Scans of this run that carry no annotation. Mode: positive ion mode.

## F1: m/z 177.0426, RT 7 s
- ABUNDANT [50-100%]: 143.1538
- LESS ABUNDANT [15-50%]: 119.0890, 143.1173
- LOW ABUNDANCE [0-15%]: 71.9538, 177.0431

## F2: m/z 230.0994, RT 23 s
- ABUNDANT [50-100%]: 172.0936
- LESS ABUNDANT [15-50%]: 230.0965
- LOW ABUNDANCE [0-15%]: 128.9589, 173.1196

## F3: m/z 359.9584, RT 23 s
- ABUNDANT [50-100%]: 172.0924, 230.0974
- LESS ABUNDANT [15-50%]: 128.9565, 172.1071, 277.9521
- LOW ABUNDANCE [0-15%]: 104.9940

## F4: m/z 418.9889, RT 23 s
- ABUNDANT [50-100%]: 172.0916
- LESS ABUNDANT [15-50%]: 186.9892, 230.1017, 277.9498, 359.9576
- LOW ABUNDANCE [0-15%]: 104.9917, 128.9493, 254.9844, 277.9626, 418.9841

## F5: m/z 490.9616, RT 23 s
- ABUNDANT [50-100%]: 172.0928, 186.9952, 230.0997, 268.9971
- LESS ABUNDANT [15-50%]: 277.9523, 359.9668, 419.1994
- LOW ABUNDANCE [0-15%]: 128.9557, 244.9614, 254.9957

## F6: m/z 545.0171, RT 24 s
- ABUNDANT [50-100%]: 262.9799, 344.9838
- LESS ABUNDANT [15-50%]: 135.0032, 186.9952, 299.0081, 508.9930
- LOW ABUNDANCE [0-15%]: 172.0919, 268.9973, 426.9843, 545.0140

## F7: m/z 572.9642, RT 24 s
- ABUNDANT [50-100%]: 262.9807, 344.9834
- LESS ABUNDANT [15-50%]: 135.0020, 268.9972, 299.0071, 508.9889
- LOW ABUNDANCE [0-15%]: 172.0940, 186.9982, 426.9879, 545.0139

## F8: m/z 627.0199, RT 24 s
- ABUNDANT [50-100%]: 262.9810, 344.9849
- LESS ABUNDANT [15-50%]: 135.0035, 268.9980, 299.0096, 508.9875, 545.0263
- LOW ABUNDANCE [0-15%]: 172.0930, 186.9936, 463.0119

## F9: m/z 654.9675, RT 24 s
- ABUNDANT [50-100%]: 299.0058, 344.9824
- LESS ABUNDANT [15-50%]: 135.0021, 186.9955, 230.1018, 262.9810, 268.9981, 508.9858, 545.0117, 627.0257

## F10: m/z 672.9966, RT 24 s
- ABUNDANT [50-100%]: 262.9814, 344.9821
- LESS ABUNDANT [15-50%]: 268.9965, 299.0113, 508.9908, 672.9922
- LOW ABUNDANCE [0-15%]: 186.9937, 426.9966, 490.9653, 545.0142

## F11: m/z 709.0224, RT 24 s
- ABUNDANT [50-100%]: 344.9826
- LESS ABUNDANT [15-50%]: 262.9799, 299.0077, 508.9882, 672.9998
- LOW ABUNDANCE [0-15%]: 268.9971, 426.9845, 463.0149, 545.0142, 590.9958

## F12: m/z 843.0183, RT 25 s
- ABUNDANT [50-100%]: 344.9840
- LESS ABUNDANT [15-50%]: 262.9791, 268.9978, 299.0078, 426.9817, 508.9897, 673.0032, 843.0107
- LOW ABUNDANCE [0-15%]: 515.0068, 545.0118

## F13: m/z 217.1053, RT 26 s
- ABUNDANT [50-100%]: 215.1239, 217.1036
- LESS ABUNDANT [15-50%]: 135.0013, 149.9709, 172.9888
- LOW ABUNDANCE [0-15%]: 156.0884, 192.0192, 215.0337, 215.0871, 215.1474

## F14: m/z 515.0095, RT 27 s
- ABUNDANT [50-100%]: 433.2400
- LESS ABUNDANT [15-50%]: 217.1033, 387.1793, 388.1827
- LOW ABUNDANCE [0-15%]: 129.1020, 186.9960, 215.1258, 268.9969, 409.1637, 432.2358

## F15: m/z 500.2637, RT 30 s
- ABUNDANT [50-100%]: 445.2335
- LESS ABUNDANT [15-50%]: 387.1806, 432.2378
- LOW ABUNDANCE [0-15%]: 121.0646, 175.1325, 267.1224, 409.1632, 483.3514, 500.2614

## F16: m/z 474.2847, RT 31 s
- ABUNDANT [50-100%]: 88.1134, 425.1332, 474.2837
- LOW ABUNDANCE [0-15%]: 88.0769

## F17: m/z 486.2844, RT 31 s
- ABUNDANT [50-100%]: 474.2827
- LESS ABUNDANT [15-50%]: 425.1346, 486.2843
- LOW ABUNDANCE [0-15%]: 100.1130, 387.1777

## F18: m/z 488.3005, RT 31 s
- ABUNDANT [50-100%]: 425.1343, 474.2834
- LESS ABUNDANT [15-50%]: 102.1283, 486.2841, 488.2979
- LOW ABUNDANCE [0-15%]: 60.0837, 101.1068, 387.1765

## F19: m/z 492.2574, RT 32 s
- ABUNDANT [50-100%]: 474.2849
- LESS ABUNDANT [15-50%]: 425.1377, 486.2842, 488.2976
- LOW ABUNDANCE [0-15%]: 106.0860, 251.0486, 307.1128, 410.1701, 419.2330, 475.2955

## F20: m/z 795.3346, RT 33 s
- ABUNDANT [50-100%]: 409.1624
- LESS ABUNDANT [15-50%]: 795.3327
- LOW ABUNDANCE [0-15%]: 387.1796, 404.2057, 790.3772

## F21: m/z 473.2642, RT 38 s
- ABUNDANT [50-100%]: 473.2649
- LESS ABUNDANT [15-50%]: 59.0630
- LOW ABUNDANCE [0-15%]: 415.2117, 471.7545

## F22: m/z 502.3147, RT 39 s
- ABUNDANT [50-100%]: 88.1129, 415.2109, 502.3152
- LESS ABUNDANT [15-50%]: 432.2366, 462.2757
- LOW ABUNDANCE [0-15%]: 88.0764, 119.0852, 281.1365, 387.1803, 417.2166

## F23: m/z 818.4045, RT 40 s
- ABUNDANT [50-100%]: 415.2109, 502.3152
- LESS ABUNDANT [15-50%]: 432.2373, 616.4617
- LOW ABUNDANCE [0-15%]: 119.0854, 387.1793, 404.2084, 462.2748, 599.4313, 818.4070

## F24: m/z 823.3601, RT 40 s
- ABUNDANT [50-100%]: 415.2104, 437.1945, 502.3179
- LESS ABUNDANT [15-50%]: 387.1808, 409.1627, 432.2371, 616.4628, 818.4041, 823.3650
- LOW ABUNDANCE [0-15%]: 599.4347

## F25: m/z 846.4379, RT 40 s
- ABUNDANT [50-100%]: 415.2119
- LESS ABUNDANT [15-50%]: 432.2380, 437.1938, 502.3163, 846.4410
- LOW ABUNDANCE [0-15%]: 119.0858, 281.1384, 409.1622, 616.4654, 823.3677

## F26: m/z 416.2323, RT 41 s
- ABUNDANT [50-100%]: 119.0858, 120.0888
- LOW ABUNDANCE [0-15%]: 115.0548, 117.0704, 118.0723, 133.0656, 135.0800, 136.0829, 281.1366

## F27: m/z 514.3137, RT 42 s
- ABUNDANT [50-100%]: 416.2141, 514.3158
- LOW ABUNDANCE [0-15%]: 100.1123, 119.0847, 135.0803, 136.0835, 282.1419, 415.2125

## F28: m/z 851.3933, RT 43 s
- ABUNDANT [50-100%]: 437.1921
- LESS ABUNDANT [15-50%]: 416.2141, 514.3148, 851.3939
- LOW ABUNDANCE [0-15%]: 415.2109

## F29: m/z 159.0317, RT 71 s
- ABUNDANT [50-100%]: 149.0227
- LESS ABUNDANT [15-50%]: 56.9670
- LOW ABUNDANCE [0-15%]: 54.9883, 98.9724, 116.9853, 134.9908

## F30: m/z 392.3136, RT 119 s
- ABUNDANT [50-100%]: 392.3127
- LESS ABUNDANT [15-50%]: 149.0231, 262.1786
- LOW ABUNDANCE [0-15%]: 121.0278, 150.0263, 236.1614, 276.1909, 289.9512, 307.9601, 374.2957

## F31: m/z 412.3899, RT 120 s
- ABUNDANT [50-100%]: 392.3118
- LESS ABUNDANT [15-50%]: 59.0625, 262.1777, 374.3005, 412.3893
- LOW ABUNDANCE [0-15%]: 149.0233, 150.0249, 228.1987, 307.9576, 392.0519

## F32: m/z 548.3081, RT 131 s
- ABUNDANT [50-100%]: 531.2724, 548.3077
- LESS ABUNDANT [15-50%]: 119.0850, 489.2350
- LOW ABUNDANCE [0-15%]: 133.0634, 223.0626, 263.1272, 299.0607, 397.2005, 492.2743

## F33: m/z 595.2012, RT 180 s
- ABUNDANT [50-100%]: 582.2060
- LESS ABUNDANT [15-50%]: 59.0625, 371.1003, 595.2017
- LOW ABUNDANCE [0-15%]: 355.0716

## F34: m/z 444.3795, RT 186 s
- ABUNDANT [50-100%]: 59.0625, 444.3788
- LOW ABUNDANCE [0-15%]: 315.1807, 328.2209, 346.2334, 370.2721, 399.2479, 427.3039

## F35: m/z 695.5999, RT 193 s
- ABUNDANT [50-100%]: 351.3085
- LESS ABUNDANT [15-50%]: 695.6008
- LOW ABUNDANCE [0-15%]: 350.3064, 369.2882, 391.2849, 436.3409, 580.5354

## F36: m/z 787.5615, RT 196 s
- ABUNDANT [50-100%]: 351.3075, 443.2678, 787.5618
- LESS ABUNDANT [15-50%]: 367.2805, 727.5404
- LOW ABUNDANCE [0-15%]: 327.2209, 345.2318, 383.2455, 449.2818, 449.3405

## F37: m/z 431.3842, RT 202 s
- ABUNDANT [50-100%]: 228.1957
- LESS ABUNDANT [15-50%]: 59.0698, 175.1503, 198.1862, 226.1779, 244.1852, 244.1937, 328.2548
- LOW ABUNDANCE [0-15%]: 181.1528, 193.1604

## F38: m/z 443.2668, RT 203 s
- ABUNDANT [50-100%]: 327.2215, 345.2285, 431.3835, 443.2687
- LESS ABUNDANT [15-50%]: 357.0190, 387.2770
- LOW ABUNDANCE [0-15%]: 228.1967, 309.1983, 383.2402, 431.2380

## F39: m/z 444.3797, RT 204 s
- ABUNDANT [50-100%]: 59.0628, 327.2231, 345.2299, 369.2668, 429.3235, 431.3886, 444.3802
- LESS ABUNDANT [15-50%]: 346.2344, 383.2420, 387.2770

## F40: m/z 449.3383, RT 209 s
- ABUNDANT [50-100%]: 413.2653
- LESS ABUNDANT [15-50%]: 59.0624, 149.0222, 391.2833, 436.3417
- LOW ABUNDANCE [0-15%]: 167.0327, 279.1575, 301.1375, 367.2831, 449.3363

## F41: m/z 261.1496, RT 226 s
- ABUNDANT [50-100%]: 158.0133, 177.0426
- LESS ABUNDANT [15-50%]: 98.9771, 159.0094, 178.0498, 195.0147, 218.0664
- LOW ABUNDANCE [0-15%]: 99.9779, 177.0066, 195.0528

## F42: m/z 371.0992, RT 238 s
- ABUNDANT [50-100%]: 59.0635, 303.0330, 355.0736
- LESS ABUNDANT [15-50%]: 285.0118
- LOW ABUNDANCE [0-15%]: 91.0582, 129.0535, 136.9459, 142.9521, 326.0052, 327.0624

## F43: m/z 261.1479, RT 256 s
- ABUNDANT [50-100%]: 158.0120, 177.0435, 178.0510
- LESS ABUNDANT [15-50%]: 98.9756, 195.0143, 200.0623, 201.0597, 219.0750, 219.0948, 261.1448

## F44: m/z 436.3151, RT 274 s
- ABUNDANT [50-100%]: 338.3402
- LESS ABUNDANT [15-50%]: 149.0222, 391.2837
- LOW ABUNDANCE [0-15%]: 167.0332, 279.1588, 303.3038, 321.3141, 394.2990

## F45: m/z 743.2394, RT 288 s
- ABUNDANT [50-100%]: 730.2421, 743.2383
- LOW ABUNDANCE [0-15%]: 59.0626

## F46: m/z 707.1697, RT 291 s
- ABUNDANT [50-100%]: 707.1686
- LESS ABUNDANT [15-50%]: 357.0656, 373.0979
- LOW ABUNDANCE [0-15%]: 359.0675, 361.0252, 374.0989, 375.0955, 431.0874, 447.1144, 449.1182

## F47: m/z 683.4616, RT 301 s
- ABUNDANT [50-100%]: 670.4657
- LESS ABUNDANT [15-50%]: 625.4099, 683.4622
- LOW ABUNDANCE [0-15%]: 59.0628, 385.2977, 505.3497

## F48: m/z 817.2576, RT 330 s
- ABUNDANT [50-100%]: 613.5179, 817.2573
- LESS ABUNDANT [15-50%]: 59.0628
- LOW ABUNDANCE [0-15%]: 299.0605, 300.0605, 327.2894, 356.0710, 613.1624

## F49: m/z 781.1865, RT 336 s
- ABUNDANT [50-100%]: 781.1876
- LESS ABUNDANT [15-50%]: 299.0605, 355.0673, 612.1649
- LOW ABUNDANCE [0-15%]: 223.0639, 225.0436, 297.0814, 371.0999, 373.0876, 447.3456

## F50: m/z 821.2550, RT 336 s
- ABUNDANT [50-100%]: 781.1870
- LESS ABUNDANT [15-50%]: 821.2538
- LOW ABUNDANCE [0-15%]: 59.0628, 299.0610, 355.0695, 371.1018, 373.0931, 374.1025, 595.1424, 612.1608

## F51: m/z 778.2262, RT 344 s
- ABUNDANT [50-100%]: 778.2274
- LESS ABUNDANT [15-50%]: 373.0986
- LOW ABUNDANCE [0-15%]: 299.0613, 355.0692, 357.0672, 371.1008, 372.1016, 431.0872, 447.1177, 743.1941

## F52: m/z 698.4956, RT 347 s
- ABUNDANT [50-100%]: 478.3899, 698.5023
- LESS ABUNDANT [15-50%]: 653.4393
- LOW ABUNDANCE [0-15%]: 149.0228, 219.0582, 219.0881, 237.0632, 279.0948, 413.3262, 681.4370

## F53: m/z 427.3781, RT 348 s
- ABUNDANT [50-100%]: 149.0227, 413.2656
- LESS ABUNDANT [15-50%]: 391.2804
- LOW ABUNDANCE [0-15%]: 59.0649, 167.0334, 189.0111, 191.0693, 209.0829, 279.1586, 301.1423

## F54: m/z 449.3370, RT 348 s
- ABUNDANT [50-100%]: 59.0624, 413.2666
- LESS ABUNDANT [15-50%]: 149.0226, 391.2849
- LOW ABUNDANCE [0-15%]: 167.0329, 191.0698, 209.0806, 279.1605, 301.1385, 427.3744

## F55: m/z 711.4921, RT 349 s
- ABUNDANT [50-100%]: 413.2646, 653.4396
- LESS ABUNDANT [15-50%]: 391.2845, 670.4667, 711.4885
- LOW ABUNDANCE [0-15%]: 59.0627, 363.1693, 449.3396, 449.3622, 492.4056

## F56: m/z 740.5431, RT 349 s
- ABUNDANT [50-100%]: 413.2645, 653.4375, 711.4934
- LESS ABUNDANT [15-50%]: 391.2830, 449.3477, 492.3996, 670.4692, 740.5479
- LOW ABUNDANCE [0-15%]: 88.1106, 363.1692

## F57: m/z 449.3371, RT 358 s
- ABUNDANT [50-100%]: 149.0228
- LESS ABUNDANT [15-50%]: 59.0624, 391.2834
- LOW ABUNDANCE [0-15%]: 167.0334, 191.0692, 209.0807, 279.1591

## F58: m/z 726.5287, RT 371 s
- ABUNDANT [50-100%]: 726.5284
- LESS ABUNDANT [15-50%]: 119.0847, 681.4720
- LOW ABUNDANCE [0-15%]: 133.0631, 135.0795, 413.3268, 543.3736, 547.3987, 561.3914, 667.4835

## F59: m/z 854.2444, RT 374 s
- ABUNDANT [50-100%]: 773.5281, 786.5231, 854.2465
- LESS ABUNDANT [15-50%]: 579.5327
- LOW ABUNDANCE [0-15%]: 207.9980, 355.0665, 357.0675, 372.1013, 373.0978, 819.2089

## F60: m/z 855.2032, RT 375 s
- ABUNDANT [50-100%]: 773.5251, 786.5200
- LESS ABUNDANT [15-50%]: 355.0686, 356.0709, 357.0676, 358.0695, 373.0995, 447.1171, 579.5330, 819.2107

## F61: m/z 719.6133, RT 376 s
- ABUNDANT [50-100%]: 184.0735
- LESS ABUNDANT [15-50%]: 185.0764, 717.5897
- LOW ABUNDANCE [0-15%]: 186.0772, 701.5845

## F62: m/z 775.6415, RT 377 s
- ABUNDANT [50-100%]: 719.5945
- LESS ABUNDANT [15-50%]: 184.0730, 717.5883
- LOW ABUNDANCE [0-15%]: 185.0766, 186.0781, 775.6362

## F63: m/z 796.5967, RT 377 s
- ABUNDANT [50-100%]: 579.5336, 719.5952, 796.6032
- LESS ABUNDANT [15-50%]: 580.5371, 717.5887, 775.5381
- LOW ABUNDANCE [0-15%]: 184.0728, 262.0502, 775.6408, 779.5587

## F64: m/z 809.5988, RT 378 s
- ABUNDANT [50-100%]: 579.5317, 796.6022, 809.5964
- LESS ABUNDANT [15-50%]: 580.5362, 719.5953
- LOW ABUNDANCE [0-15%]: 59.0626, 262.0502, 717.5895, 775.5366, 779.5587

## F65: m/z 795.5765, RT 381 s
- ABUNDANT [50-100%]: 579.5343
- LESS ABUNDANT [15-50%]: 795.5722
- LOW ABUNDANCE [0-15%]: 262.0501, 778.5574

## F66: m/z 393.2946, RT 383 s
- ABUNDANT [50-100%]: 149.0223, 150.0262, 151.0276
- LESS ABUNDANT [15-50%]: 393.2943
- LOW ABUNDANCE [0-15%]: 167.0345, 168.0361, 169.0396, 191.0703, 209.0809, 210.0809

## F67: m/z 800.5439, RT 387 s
- ABUNDANT [50-100%]: 579.5327, 800.5373
- LESS ABUNDANT [15-50%]: 740.5731
- LOW ABUNDANCE [0-15%]: 222.0134, 392.2852, 478.3878, 681.4938, 720.6006, 739.5671, 778.5577

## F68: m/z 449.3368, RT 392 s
- ABUNDANT [50-100%]: 59.0625
- LESS ABUNDANT [15-50%]: 149.0226, 391.2837, 436.3413, 449.3394
- LOW ABUNDANCE [0-15%]: 167.0331, 191.0693, 209.0787, 279.1595

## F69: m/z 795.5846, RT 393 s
- ABUNDANT [50-100%]: 579.5341, 739.5726
- LESS ABUNDANT [15-50%]: 556.5042, 680.4982
- LOW ABUNDANCE [0-15%]: 778.5573, 795.5829

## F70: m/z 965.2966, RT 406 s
- ABUNDANT [50-100%]: 952.3007, 965.2973
- LOW ABUNDANCE [0-15%]: 59.0628, 929.2316

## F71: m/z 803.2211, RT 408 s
- ABUNDANT [50-100%]: 579.5339, 760.1967
- LESS ABUNDANT [15-50%]: 355.0685, 371.1013, 413.2656, 694.5376
- LOW ABUNDANCE [0-15%]: 299.0617, 429.0865, 445.1171, 803.2299

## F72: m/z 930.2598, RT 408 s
- ABUNDANT [50-100%]: 579.5336, 760.1993
- LESS ABUNDANT [15-50%]: 355.0695, 371.0999, 413.2647, 694.5319, 803.5420
- LOW ABUNDANCE [0-15%]: 373.0881, 429.0892, 895.2200

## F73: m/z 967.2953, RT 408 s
- ABUNDANT [50-100%]: 930.2319, 967.2935
- LOW ABUNDANCE [0-15%]: 59.0626, 355.0692, 371.1012, 373.0942, 413.2639, 579.5325, 694.5392, 760.2014

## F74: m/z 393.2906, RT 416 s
- ABUNDANT [50-100%]: 149.0229
- LOW ABUNDANCE [0-15%]: 167.0333, 191.0680, 209.0810, 279.1597, 391.2834

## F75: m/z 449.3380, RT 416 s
- ABUNDANT [50-100%]: 59.0628, 413.2656
- LESS ABUNDANT [15-50%]: 149.0229, 391.2807
- LOW ABUNDANCE [0-15%]: 150.0266, 167.0339, 191.0699, 209.0835, 279.1595, 301.1405

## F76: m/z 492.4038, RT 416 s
- ABUNDANT [50-100%]: 413.2646
- LESS ABUNDANT [15-50%]: 102.1284, 149.0221, 478.3886
- LOW ABUNDANCE [0-15%]: 167.0346, 391.2825, 419.2358, 449.3299, 449.3445, 492.4064

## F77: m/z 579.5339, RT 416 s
- ABUNDANT [50-100%]: 299.0625, 413.2630, 536.1624, 579.5321
- LESS ABUNDANT [15-50%]: 391.2873, 478.3888, 492.4071, 503.1055
- LOW ABUNDANCE [0-15%]: 415.0357, 449.3331

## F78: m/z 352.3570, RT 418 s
- ABUNDANT [50-100%]: 149.0229, 219.0550, 279.0935, 352.3579
- LESS ABUNDANT [15-50%]: 177.0048, 177.0431, 195.0171, 195.0538, 219.0906, 237.0633

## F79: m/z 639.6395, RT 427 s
- ABUNDANT [50-100%]: 88.1132, 149.0234, 639.6379
- LESS ABUNDANT [15-50%]: 391.2832
- LOW ABUNDANCE [0-15%]: 167.0336, 209.0809, 264.2683, 279.1591, 534.5239, 552.5349

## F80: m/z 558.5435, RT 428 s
- ABUNDANT [50-100%]: 536.5292, 558.5417
- LESS ABUNDANT [15-50%]: 264.2689, 265.2715
- LOW ABUNDANCE [0-15%]: 253.2686, 266.2747, 283.2832, 518.5191, 540.5336, 554.5375

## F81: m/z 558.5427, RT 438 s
- ABUNDANT [50-100%]: 558.5402
- LESS ABUNDANT [15-50%]: 536.5256
- LOW ABUNDANCE [0-15%]: 143.0157, 161.0285, 253.2757, 264.2690, 265.2731, 515.4243, 518.5161, 536.5618

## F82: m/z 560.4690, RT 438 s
- ABUNDANT [50-100%]: 558.5422
- LESS ABUNDANT [15-50%]: 560.4706
- LOW ABUNDANCE [0-15%]: 264.2706, 265.2715, 266.2761, 329.2133, 515.4149, 536.5128, 536.5375, 540.5318

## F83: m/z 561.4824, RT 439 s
- ABUNDANT [50-100%]: 558.5426
- LOW ABUNDANCE [0-15%]: 264.2671, 265.2662, 266.2755, 329.2133, 510.5215, 515.4150, 536.5416, 540.5270, 561.4780

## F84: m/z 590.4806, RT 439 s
- ABUNDANT [50-100%]: 558.5410
- LESS ABUNDANT [15-50%]: 536.5313, 560.4717, 561.4755
- LOW ABUNDANCE [0-15%]: 265.2811, 266.2765, 510.5143, 540.5295, 560.5604, 561.5486

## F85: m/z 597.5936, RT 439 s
- ABUNDANT [50-100%]: 264.2685, 534.5246
- LESS ABUNDANT [15-50%]: 552.5346, 558.5428, 560.4686, 590.4901
- LOW ABUNDANCE [0-15%]: 519.4801, 536.5287, 547.4692, 561.4731

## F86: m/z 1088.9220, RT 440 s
- ABUNDANT [50-100%]: 537.3939, 579.5336
- LESS ABUNDANT [15-50%]: 720.5524, 1088.9216
- LOW ABUNDANCE [0-15%]: 574.5161

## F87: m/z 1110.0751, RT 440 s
- ABUNDANT [50-100%]: 537.3934, 558.5421, 1110.0682
- LESS ABUNDANT [15-50%]: 579.5323, 1088.9187
- LOW ABUNDANCE [0-15%]: 557.5411, 574.5161, 720.5503

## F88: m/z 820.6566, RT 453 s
- ABUNDANT [50-100%]: 762.5997
- LESS ABUNDANT [15-50%]: 820.6518
- LOW ABUNDANCE [0-15%]: 184.0732

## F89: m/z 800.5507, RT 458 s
- ABUNDANT [50-100%]: 784.5819
- LESS ABUNDANT [15-50%]: 725.5067, 800.5550
- LOW ABUNDANCE [0-15%]: 579.5338, 601.5145, 741.4796

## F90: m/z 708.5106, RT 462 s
- ABUNDANT [50-100%]: 663.4548, 708.5125
- LESS ABUNDANT [15-50%]: 495.2660, 551.3286, 607.3914
- LOW ABUNDANCE [0-15%]: 439.2036

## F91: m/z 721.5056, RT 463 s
- ABUNDANT [50-100%]: 721.5075
- LESS ABUNDANT [15-50%]: 663.4529, 708.5117
- LOW ABUNDANCE [0-15%]: 59.0629, 439.2036, 495.2657, 551.3287, 579.5356, 580.5370, 607.3911

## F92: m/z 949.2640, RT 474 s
- ABUNDANT [50-100%]: 908.2380
- LESS ABUNDANT [15-50%]: 371.1013, 949.2649
- LOW ABUNDANCE [0-15%]: 59.0623, 299.0614, 355.0692, 359.0289, 373.0801, 429.0879, 445.1205

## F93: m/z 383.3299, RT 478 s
- ABUNDANT [50-100%]: 149.0249, 219.0553, 279.0978, 383.3344
- LESS ABUNDANT [15-50%]: 191.0719, 195.0121, 219.0946, 237.0629, 237.0965, 279.1570

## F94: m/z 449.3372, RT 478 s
- ABUNDANT [50-100%]: 59.0620, 149.0235, 413.2650
- LESS ABUNDANT [15-50%]: 391.2817
- LOW ABUNDANCE [0-15%]: 167.0330, 191.0697, 209.0812, 279.1597, 436.3406, 449.3406

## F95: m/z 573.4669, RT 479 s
- ABUNDANT [50-100%]: 413.2654
- LESS ABUNDANT [15-50%]: 149.0225, 167.0341, 279.1598, 391.2856, 449.3331
- LOW ABUNDANCE [0-15%]: 59.0617, 209.0812, 301.1406, 436.3454

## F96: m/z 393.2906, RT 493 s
- ABUNDANT [50-100%]: 149.0227, 150.0254, 279.0925
- LESS ABUNDANT [15-50%]: 151.0279, 177.0427, 195.0167, 195.0532, 219.0566, 237.0630, 279.1548

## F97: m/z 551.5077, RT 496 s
- ABUNDANT [50-100%]: 149.0579, 421.3583, 422.3604, 478.4202, 551.5107
- LESS ABUNDANT [15-50%]: 150.0622, 151.0641, 167.0701, 419.3476, 534.4960

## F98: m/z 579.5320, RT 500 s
- ABUNDANT [50-100%]: 419.3519, 475.4141, 548.5031
- LESS ABUNDANT [15-50%]: 149.0594, 579.5328
- LOW ABUNDANCE [0-15%]: 163.1114, 167.0695, 205.1213, 219.1740, 531.4760

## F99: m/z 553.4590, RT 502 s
- ABUNDANT [50-100%]: 553.4574
- LESS ABUNDANT [15-50%]: 149.0230, 391.2858, 478.3882
- LOW ABUNDANCE [0-15%]: 167.0326, 191.0681, 209.0796, 279.1606, 492.3464, 492.4051

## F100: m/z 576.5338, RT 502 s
- ABUNDANT [50-100%]: 553.4582
- LESS ABUNDANT [15-50%]: 149.0233, 478.3889, 576.5325
- LOW ABUNDANCE [0-15%]: 167.0331, 191.0687, 279.1570, 391.2845, 475.2942, 492.4068

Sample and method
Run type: pooled QC
Project: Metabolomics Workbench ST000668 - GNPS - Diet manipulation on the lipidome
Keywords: Metabolomics Workbench, ST000668, MS analysis
Accession: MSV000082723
